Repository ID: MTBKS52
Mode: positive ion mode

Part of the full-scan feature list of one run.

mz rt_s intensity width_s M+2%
606.597 1035 5.4e1 2 -
564.544 1036 5.1e1 25 -
606.592 1037 5.8e1 10 -
708.508 1039 4.1e2 7 -
694.495 1039 3.9e2 7 13
764.527 1039 3.6e2 8 -
750.517 1039 3.3e2 6 18
701.404 1039 1.1e2 8 -
680.483 1039 9.6e1 7 -
687.446 1039 8.4e1 9 -
1347.873 1039 7.4e1 5 -
702.424 1039 5.6e1 7 -
721.501 1039 5.5e1 8 -
685.431 1040 7.0e2 7 13
763.512 1040 4.1e2 7 -
764.520 1040 3.5e2 8 -
747.521 1040 9.8e1 7 -
710.526 1040 6.3e1 6 -
663.449 1040 3.9e2 6 17
1348.859 1040 6.1e1 6 -
552.541 1041 5.2e1 16 -
592.573 1044 6.9e1 15 -
608.608 1044 5.6e1 7 -
566.552 1045 5.3e1 6 -
620.607 1046 5.9e1 3 -
182.193 1046 5.5e1 8 -
694.499 1047 6.7e1 4 -
699.230 1047 6.3e1 3 -
698.218 1047 1.1e2 9 -
564.539 1047 5.3e1 12 -
182.189 1048 5.5e1 10 -
700.214 1048 5.1e1 8 -
538.527 1048 5.0e1 13 -
684.202 1048 1.1e2 6 48
634.617 1049 5.0e1 8 -
764.536 1049 6.0e1 7 -
797.512 1050 4.0e3 3 12
792.555 1050 1.3e3 3 15
771.459 1050 5.0e2 3 -
731.433 1050 3.5e2 3 -
813.488 1050 3.4e2 4 26
613.481 1050 2.9e2 3 -
691.400 1050 2.5e2 4 -
806.569 1050 2.4e2 3 -
1572.036 1050 1.3e2 3 -
766.507 1050 1.1e2 3 -
754.407 1050 7.3e1 3 -
686.450 1050 6.5e1 5 -
820.589 1050 6.5e1 4 -
788.462 1050 6.4e1 4 -
590.561 1051 5.5e1 23 -
606.586 1051 6.0e1 22 -
182.193 1051 5.2e1 8 -
578.560 1052 5.8e1 12 -
661.469 1052 5.4e1 4 -
566.558 1054 5.6e1 13 -
552.546 1054 5.6e1 18 -
580.584 1054 6.2e1 8 -
357.260 1055 5.3e1 3 -
144.980 1056 4.3e2 12 -
226.955 1056 7.3e1 9 -
265.964 1057 5.8e1 9 -
158.966 1058 5.1e1 9 -
564.537 1058 5.0e1 5 -
648.640 1058 5.4e1 24 -
594.584 1060 6.0e1 8 -
622.620 1061 6.7e1 7 -
608.604 1062 6.0e1 7 -
592.569 1062 5.4e1 7 -
562.535 1062 5.2e1 6 -
554.556 1063 4.9e1 6 -
594.596 1063 6.8e1 22 -
580.576 1063 6.4e1 11 -
538.529 1063 5.1e1 6 -
566.564 1064 5.8e1 6 -
608.615 1064 5.9e1 6 -
620.605 1065 5.9e1 8 -
576.542 1065 5.1e1 7 -
144.979 1068 4.8e2 3 -
146.981 1068 2.7e2 15 -
103.957 1068 1.9e2 15 -
527.851 1068 2.1e2 4 -
487.818 1068 9.1e1 6 -
490.812 1069 1.2e3 2 -
486.820 1069 5.1e2 3 -
445.799 1069 2.2e2 2 -
458.828 1069 1.7e2 2 -
447.794 1069 1.7e2 2 -
484.826 1069 1.1e2 3 -
149.954 1069 2.9e2 2 -
453.789 1069 2.0e2 3 -
151.951 1069 1.9e2 2 -
115.966 1069 1.5e2 2 -
306.891 1069 7.4e1 2 -
117.963 1069 6.5e1 2 -
102.509 1069 5.5e1 4 -
330.887 1069 5.0e1 2 -
182.968 1070 3.6e2 5 -
303.885 1070 1.5e2 3 -
270.887 1070 1.3e2 5 -
422.792 1070 5.6e1 3 -
450.785 1070 5.3e1 3 -
391.798 1070 4.9e1 4 -
243.885 1070 1.3e2 3 -
282.909 1070 1.3e2 6 -
241.883 1071 5.4e2 6 -
182.972 1071 3.6e2 7 -
239.891 1071 8.2e1 6 -
154.985 1071 1.7e2 4 -
258.889 1072 1.5e2 5 -
253.905 1073 5.4e1 3 -
341.812 1073 5.3e1 4 -
313.812 1073 5.9e1 3 -
172.957 1074 1.1e2 3 -
131.930 1074 9.7e1 3 -
213.890 1074 9.4e1 5 -
199.984 1074 6.2e1 5 -
174.957 1074 5.5e1 5 -
275.893 1075 8.6e1 11 -
169.979 1076 7.3e1 14 -
171.993 1076 7.0e1 11 -
142.964 1076 5.5e1 7 -
128.953 1076 2.1e2 21 -
303.885 1076 9.7e1 10 -
158.960 1077 5.0e2 18 -
130.967 1077 2.8e2 20 -
159.969 1077 7.8e1 7 -
112.960 1077 5.9e1 12 -
154.989 1078 1.9e2 4 -
110.018 1078 2.2e2 18 -
182.984 1078 2.1e2 15 -
258.886 1079 1.8e2 8 -
453.783 1079 6.1e1 11 -
408.791 1079 8.1e1 5 -
114.968 1080 7.6e1 7 -
147.969 1080 6.2e1 12 -
113.961 1082 6.1e2 31 -
111.979 1082 1.3e2 16 -
408.784 1082 8.3e1 7 -
287.889 1084 1.2e2 13 -
171.994 1084 5.3e1 5 -
114.968 1084 6.8e1 18 -
363.793 1085 6.8e1 10 -
141.956 1086 6.1e2 49 -
259.890 1087 5.6e1 3 -
139.966 1088 7.7e1 18 -
246.864 1090 1.8e2 20 -
287.888 1093 7.3e1 4 -
363.789 1093 5.7e1 10 -
142.963 1097 7.2e1 37 -
159.971 1100 5.4e1 9 -
143.963 1113 5.1e1 4 -
258.887 1113 5.3e1 6 -
143.962 1117 5.1e1 24 -
118.944 1126 8.2e1 48 -
135.947 1138 5.1e1 39 -
158.963 1140 8.1e1 22 -
145.933 1142 5.2e1 12 -
128.951 1154 5.1e1 7 -
145.940 1167 5.5e1 3 -
